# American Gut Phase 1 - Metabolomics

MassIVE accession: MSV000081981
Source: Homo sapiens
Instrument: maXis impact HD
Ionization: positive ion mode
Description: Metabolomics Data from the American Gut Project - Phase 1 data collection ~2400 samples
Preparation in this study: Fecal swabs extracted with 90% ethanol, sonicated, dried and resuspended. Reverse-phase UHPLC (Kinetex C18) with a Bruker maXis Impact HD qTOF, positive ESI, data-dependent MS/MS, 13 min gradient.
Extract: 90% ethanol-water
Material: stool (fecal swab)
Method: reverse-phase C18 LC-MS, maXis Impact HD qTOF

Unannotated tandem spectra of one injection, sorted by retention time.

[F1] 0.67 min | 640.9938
+++ [30-100%]: 237.1478	332.0901	421.0452	436.9955	457.0130	478.2674	531.0306	544.5898	562.0182	578.1788	622.0173	640.9958
++ [5-30%]: 172.0347	244.9315	274.9043	296.9417	311.9447	337.2003	364.8242	367.9623	383.0132	402.8714	404.9227	465.9401	477.4543	490.0063	531.9177	639.3020

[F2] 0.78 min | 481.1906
+++ [30-100%]: 481.1884
++ [5-30%]: 131.0019	136.9260	186.0768	252.9189	300.8476	341.0749	345.0325	349.8109	361.1408	392.0946	427.8038	464.1743	464.7933	476.4724

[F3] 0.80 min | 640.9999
+++ [30-100%]: 125.0950	135.1070	166.0836	188.9567	227.9205	230.9253	287.9429	310.2943	329.9570	331.9538	363.0334	398.8514	440.9901	493.8672	524.5479	581.9985	602.0236	604.3163	622.0267	637.7715	639.1909
++ [5-30%]: 212.9812	382.9362	506.7427	521.9926	556.2333	600.1165

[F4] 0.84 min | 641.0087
+++ [30-100%]: 83.9884	85.0250	131.9518	176.0875	212.8964	247.9383	251.9183	264.9028	265.9440	331.2263	375.9315	427.0639	455.9834	457.8997	457.9308	469.8582	513.0994	557.0331	569.7712	577.4744	594.5100	602.0233	602.9084	607.2807	615.7504	617.9708	619.2458	641.0109

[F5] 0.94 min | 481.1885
+++ [30-100%]: 481.1925
++ [5-30%]: 159.0260	197.1308	216.1238	354.8979	421.1634	435.8909	442.2412	460.7914	462.8296	463.1559

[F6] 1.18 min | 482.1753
+++ [30-100%]: 140.0184	216.0733	234.0529	235.9845	259.1029	272.9188	273.9115	285.0020	301.1129	312.0881	320.1455	331.2152	348.0016	379.9359	382.8331	400.0139	423.1128	426.4253	446.0451	456.9364	479.4012

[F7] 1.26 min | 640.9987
+++ [30-100%]: 186.0759	221.1039	223.1050	232.9911	268.9832	270.8814	300.1014	303.1664	309.0016	318.9680	329.9612	347.0797	362.9488	374.8963	407.8228	419.9729	422.7225	486.0096	488.9592	500.9230	585.3756	594.1944	601.7783	602.0205	605.0892	615.5111	622.0574	625.2247

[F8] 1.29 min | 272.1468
+++ [30-100%]: 226.1444	272.1503
++ [5-30%]: 94.0645	140.0672	152.0736	156.0584	163.0979	166.9770	179.0567	179.1074	198.1456	203.0263	208.1376	211.1060	219.1029	226.0605	227.0965	227.1464	254.1383
+ [0-5%]: 208.1177

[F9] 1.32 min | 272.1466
+++ [30-100%]: 226.1441	272.1447
++ [5-30%]: 98.9880	132.1003	134.0585	137.9611	140.0708	148.0869	152.0685	162.1027	178.0861	185.1266	190.1281	196.9610	208.1269	218.9958	227.1429	231.0246	235.0037	250.9493	254.1316
+ [0-5%]: 85.0969

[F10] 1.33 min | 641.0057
+++ [30-100%]: 83.0226	344.8438	429.1443	520.0045	582.0253	591.8143	602.0259	641.0022
++ [5-30%]: 203.0899	221.0959	243.9347	269.9354	316.9500	330.1028	400.0847	456.0023	464.3349	473.9971	495.9746	498.6783	507.2983	518.8810	528.6745	542.0008	603.0246	622.7874	638.1306

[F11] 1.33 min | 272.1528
+++ [30-100%]: 226.1463	227.1460	272.1526
++ [5-30%]: 110.0641	134.9992	141.0756	158.0851	174.9041	185.0780	196.0994	198.1505	203.0292	208.1290	223.0535	227.0718	231.8712	254.1416
+ [0-5%]: 150.8700

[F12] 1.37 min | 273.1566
+++ [30-100%]: 226.1448
++ [5-30%]: 91.0525	157.0777	162.1330	172.0844	177.0151	178.8925	187.0213	187.0555	194.9496	208.1311	213.1117	226.0380	227.1479	254.1023	254.1449	260.9300

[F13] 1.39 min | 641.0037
+++ [30-100%]: 85.0312	140.9574	234.0459	247.9273	283.9627	373.9689	375.8219	387.3418	393.0797	457.0011	477.7488	497.1956	508.8660	518.0106	602.0149	641.0038
++ [5-30%]: 214.9908	223.9407	267.9417	355.0031	395.9522	417.9818	561.9934	568.8980	579.9654	624.4703

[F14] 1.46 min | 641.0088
+++ [30-100%]: 168.0713	212.9116	288.0873	310.9545	339.2421	371.9662	435.8683	501.2307	523.0069	582.0058	602.0247	641.0077
++ [5-30%]: 246.9233	248.9250	256.9307	321.2094	541.0074	619.0083

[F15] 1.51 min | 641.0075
+++ [30-100%]: 225.9282	246.9932	327.9055	351.9590	415.0477	416.1491	461.0497	469.1768	476.9816	488.1182	490.7280	539.9991	541.9916	544.9647	553.7543	561.9938	601.9835	602.0372	603.0145	623.0294	639.0587

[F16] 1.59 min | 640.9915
+++ [30-100%]: 223.9684	230.9988	241.9338	245.9379	311.9591	378.7983	385.0174	415.9533	420.8183	481.0003	521.9992	525.0685	526.2597	542.0042	564.7025	576.5122	582.0193	586.0253	594.7195	602.0288

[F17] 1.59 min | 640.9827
+++ [30-100%]: 540.0019	602.0315
++ [5-30%]: 167.9396	198.0660	232.9133	252.9275	254.9203	350.9160	396.7700	396.9868	409.7320	438.8418	462.8487	497.9933	538.0150	563.0133	573.9256	596.2478	603.0139	638.8523

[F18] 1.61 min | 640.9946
+++ [30-100%]: 267.9438	310.9955	455.9980	602.0283	622.0713	641.0001
++ [5-30%]: 222.0152	264.7928	405.8459	518.0082	537.4658	541.0114

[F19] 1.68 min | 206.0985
+++ [30-100%]: 144.0794	146.0598	188.0699
++ [5-30%]: 115.0508	117.0584	118.0651	128.9489	132.0824	159.0784	159.0935	174.9685	189.0759	204.0612
+ [0-5%]: 201.9387

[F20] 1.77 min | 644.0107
+++ [30-100%]: 644.0104
++ [5-30%]: 205.9672	518.0126	602.0217	622.0375	640.9965
+ [0-5%]: 187.2401	232.9831	270.9223	301.0634	314.9496	393.9304	405.0113	435.9668	455.9845	465.0590	479.3777	484.8860	489.0679	524.7462	542.0099	564.4788	590.8887	604.0090	618.9819	632.2576	639.4426	641.9854

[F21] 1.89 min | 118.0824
+++ [30-100%]: 118.0862
++ [5-30%]: 100.0710

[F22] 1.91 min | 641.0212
+++ [30-100%]: 222.9325	241.0363	242.1366	269.9393	271.9310	296.9147	332.0843	333.9371	354.7866	374.9336	393.1773	412.1310	419.7299	459.1403	460.0552	460.1515	472.8926	482.4706	483.0890	520.0040	540.0027	542.0061	574.0302	598.9491	602.0338	603.0212	619.9521	630.7764

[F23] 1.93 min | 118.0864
+++ [30-100%]: 118.0864
++ [5-30%]: 118.0644

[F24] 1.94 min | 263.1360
+++ [30-100%]: 261.1324
++ [5-30%]: 218.1381	240.0358	263.1359
+ [0-5%]: 132.1023	178.0787	179.0169	179.9066	244.1163	261.0487

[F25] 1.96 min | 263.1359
+++ [30-100%]: 261.1321
++ [5-30%]: 263.1367
+ [0-5%]: 86.0996	100.9984	172.9576	172.9961	178.9077	183.1718	241.9695	253.0648

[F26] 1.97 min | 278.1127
+++ [30-100%]: 217.1053	276.1136
++ [5-30%]: 80.0534	95.0909	118.0784	149.0243	161.9778	177.0164	199.1725	207.0577	209.0005	219.0524	219.1044	233.9213	235.8794	241.0450	250.1040	257.0783	275.1051

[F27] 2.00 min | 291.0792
+++ [30-100%]: 289.0899	291.0813
++ [5-30%]: 100.9931	133.0073	155.0546	155.9757	158.0792	159.0756	159.9862	179.1770	185.0705	189.0418	195.0571	204.0131	207.0615	221.0450	221.0667	227.2037	231.0824	245.1301	265.0912	265.9370	268.9368	271.1076	281.0005	281.8497	285.0091	288.1995

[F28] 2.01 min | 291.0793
+++ [30-100%]: 289.0911	291.0781
++ [5-30%]: 105.0778	146.0363	150.0928	168.0297	177.0430	189.0493	189.0936	191.1078	195.0524	203.0608	211.0382	233.0664	233.1325	240.9259	249.0364	268.0521	280.9232	284.9645
+ [0-5%]: 247.0417	265.0109

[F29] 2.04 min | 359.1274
+++ [30-100%]: 359.1283
++ [5-30%]: 97.0288	125.0628	133.0869	133.9710	135.1178	143.0769	155.0710	182.0721	209.0524	217.0935	237.0959	255.0057	261.9926	267.2635	269.0999	270.9115	279.7218	313.0573	315.1417	319.0733	332.9292	350.1523	357.1931	357.2566

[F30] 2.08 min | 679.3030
+++ [30-100%]: 97.0272	143.0721	185.0847	203.0914	221.1019	279.1447
++ [5-30%]: 85.0323	113.0628	131.0749	139.0728	155.0721	163.0581	167.0678	173.0811	173.9844	181.0427	186.0949	204.1023	244.1255	280.1323	301.1825	444.0237	454.5269	464.0433	560.0754	565.3262	637.9948	641.0243

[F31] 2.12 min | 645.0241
+++ [30-100%]: 126.0459	282.0070	429.1974	446.1372	480.1245	641.5031	643.2791	645.0159
++ [5-30%]: 261.0931	269.8908	278.8096	285.0446	289.0423	312.0492	326.9334	328.0005	354.9973	363.2023	386.9857	427.0950	451.1542	472.1539	519.0262	536.1455	537.8098	581.9606	638.9619	641.6730

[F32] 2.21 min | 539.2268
+++ [30-100%]: 539.2282
++ [5-30%]: 119.0244	143.0763	186.0761	218.0857	220.0069	235.0078	261.1058	290.8862	293.1701	297.0422	299.8483	307.0235	309.0028	321.7852	365.1665	379.3449	389.3611	395.1111	413.1549	422.1772	445.0778	451.0365	462.1760	493.7819	511.7497	522.2099	527.1696

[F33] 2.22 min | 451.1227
+++ [30-100%]: 451.1200
++ [5-30%]: 124.0760	130.0838	144.0717	200.9220	219.0311	240.0692	274.9087	277.1600	284.1097	300.0622	319.1013	347.1243	359.2409	368.1777	377.9043	409.9763	429.1368	449.1378	449.2387

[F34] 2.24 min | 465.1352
+++ [30-100%]: 465.1411
++ [5-30%]: 131.0103	204.8807	213.1239	245.1669	305.1621	343.8253	353.7166	356.1471	394.2809	463.1548
+ [0-5%]: 159.0810	173.1371	216.0689	269.9480	276.1481	283.1064	283.1801	284.7845	339.8683	347.0684	350.1102	352.8694	367.0744	395.0656	407.0736	410.9684	429.1400

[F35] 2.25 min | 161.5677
+++ [30-100%]: 126.0423	139.0534	148.0585
++ [5-30%]: 82.0175	87.8617	113.0367	116.9779	119.0017	135.0659	137.0141	138.9854	139.9842	143.9940	144.9916	152.0510	155.9693

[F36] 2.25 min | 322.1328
+++ [30-100%]: 320.1416
++ [5-30%]: 89.0576	139.0612	163.0294	167.9164	171.1399	181.0897	189.0427	197.9653	207.0489	262.1417	263.1116	277.0916	303.1416	304.1432	313.1668	318.8983
+ [0-5%]: 202.9579

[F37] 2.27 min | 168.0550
+++ [30-100%]: 168.0558
++ [5-30%]: 84.9608	113.0351	126.0475	126.0676	139.0547	139.0853	139.1711	143.9979	148.0579	160.8239	162.0072
+ [0-5%]: 109.0622	117.0355	124.0832	144.9622	165.0068

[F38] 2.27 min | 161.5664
+++ [30-100%]: 100.9870	126.0462	139.0537
++ [5-30%]: 116.9711	119.0042	135.0516	139.1822	145.0186	148.0605	149.0613

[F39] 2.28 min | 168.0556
+++ [30-100%]: 168.0544
++ [5-30%]: 84.9605	139.0527	143.9985	155.0474
+ [0-5%]: 85.9638	91.9654	100.9891	114.9712	116.9632	119.0623	123.0927	124.9911	125.9857	126.0462	126.9695	131.0015	135.0460	139.9819	141.0242	148.0381	163.0276

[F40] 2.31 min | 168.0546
+++ [30-100%]: 139.0539	168.0557
++ [5-30%]: 79.0561	84.9594	113.0403	125.9883	126.0451	144.0014
+ [0-5%]: 100.9941	115.0324	146.0521	151.0265	161.0165

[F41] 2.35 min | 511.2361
+++ [30-100%]: 349.1839	509.1693	511.2392
++ [5-30%]: 89.0614	149.0077	151.0324	158.1024	161.9169	165.0370	172.0722	211.1124	219.0692	224.9934	243.0750	243.1042	273.0772	326.0977	326.1676	381.2885	399.0130	430.9698	434.2372	442.1798	444.6599	451.1955	478.4734	491.0625	494.2278

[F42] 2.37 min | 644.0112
+++ [30-100%]: 644.0084
++ [5-30%]: 85.0296	112.0480	143.0690	144.0724	173.1347	185.0625	189.0680	203.0949	226.9457	243.0472	246.9796	279.1366	282.9480	289.9426	310.9929	322.1750	372.9533	403.8920	438.2515	445.2432	468.9847	540.9822	549.1621	552.9873	602.0417	640.9953	641.9976

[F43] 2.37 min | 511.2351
+++ [30-100%]: 509.1659	511.2368
++ [5-30%]: 226.1038	240.0903	249.9976	267.0833	321.0367	325.8869	327.1546	341.0861	349.1769	378.1227	415.4389	491.1853
+ [0-5%]: 127.0386	189.0596	192.8829	194.0601	198.1129	252.0985	265.0988	415.8181	438.9202	474.0352	476.1739	480.7401	508.8745	509.2409

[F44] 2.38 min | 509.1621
+++ [30-100%]: 509.1653
++ [5-30%]: 112.9543	140.9433	232.9354	265.1032	269.0495	272.1421	330.2455	349.1857	350.9139	363.1394	408.1649	417.8053	457.0644	489.5286
+ [0-5%]: 151.0307	166.9235	222.9950	223.0633	239.0839	309.1150	331.1519	335.0969	419.2211	429.1747	445.1616	447.9139	507.1558

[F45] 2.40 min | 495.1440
+++ [30-100%]: 495.1465
++ [5-30%]: 117.0700	127.0750	131.0093	153.0666	177.0899	203.1911	235.7573	236.9440	310.9149	359.1633	438.4571	447.1972	477.2965	492.2024	493.1570
+ [0-5%]: 133.0879	135.0126	229.0486	240.0723	250.0257	284.0876	284.1512	347.1130	415.1986	433.1244	443.9255	477.0788

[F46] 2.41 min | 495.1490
+++ [30-100%]: 495.1493
++ [5-30%]: 123.0793	183.0768	195.0322	233.0748	290.9621	325.1194	352.8634	377.0122	399.0342	477.2324	493.1692
+ [0-5%]: 111.0828	130.0622	133.0880	141.0727	184.1582	185.8348	195.0598	291.9852	309.1269	329.1382	332.1773	373.0480	389.0041	403.0980	434.9128	493.2863

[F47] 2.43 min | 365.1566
+++ [30-100%]: 363.1597	365.1578
+ [0-5%]: 120.0731	143.0678	146.9700	151.0722	188.0707	199.1662	203.0256	207.0701	208.0912	209.0468	231.0881	235.1178	246.0950	259.0795	264.0595	266.9673	274.8357	276.1346	305.1611	306.1594	337.2065	343.0635	355.2021	358.6973	363.0517	363.2798

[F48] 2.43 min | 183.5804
+++ [30-100%]: 139.0517	161.0665	163.0275
++ [5-30%]: 97.9667	100.9879	113.0353	113.9670	121.1019	129.9596	131.9765	141.9622	145.0196	145.9645	149.0521	153.9747	157.0203	159.9724	165.0368	178.9938	181.0381

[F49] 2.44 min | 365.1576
+++ [30-100%]: 363.1631
++ [5-30%]: 305.1566	365.1584
+ [0-5%]: 306.1565	307.1700

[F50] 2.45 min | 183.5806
+++ [30-100%]: 145.0173	148.0583	159.9677	161.0656
++ [5-30%]: 97.9666	100.9925	103.8719	113.9645	115.9813	118.9463	125.9640	126.0442	129.9606	135.0492	138.1231	139.0542	141.9592	143.0085	159.9469	162.9846	163.0321	171.0288	181.0383
+ [0-5%]: 137.0094	167.0766

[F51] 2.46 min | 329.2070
+++ [30-100%]: 89.0599	133.0869	177.1124	327.2011
++ [5-30%]: 90.0637	131.0699	134.0903	221.1378	239.1494	283.1774
+ [0-5%]: 95.0877	107.0697	140.0260	178.1152	195.1193	198.0476	221.2050	222.1409	329.2055
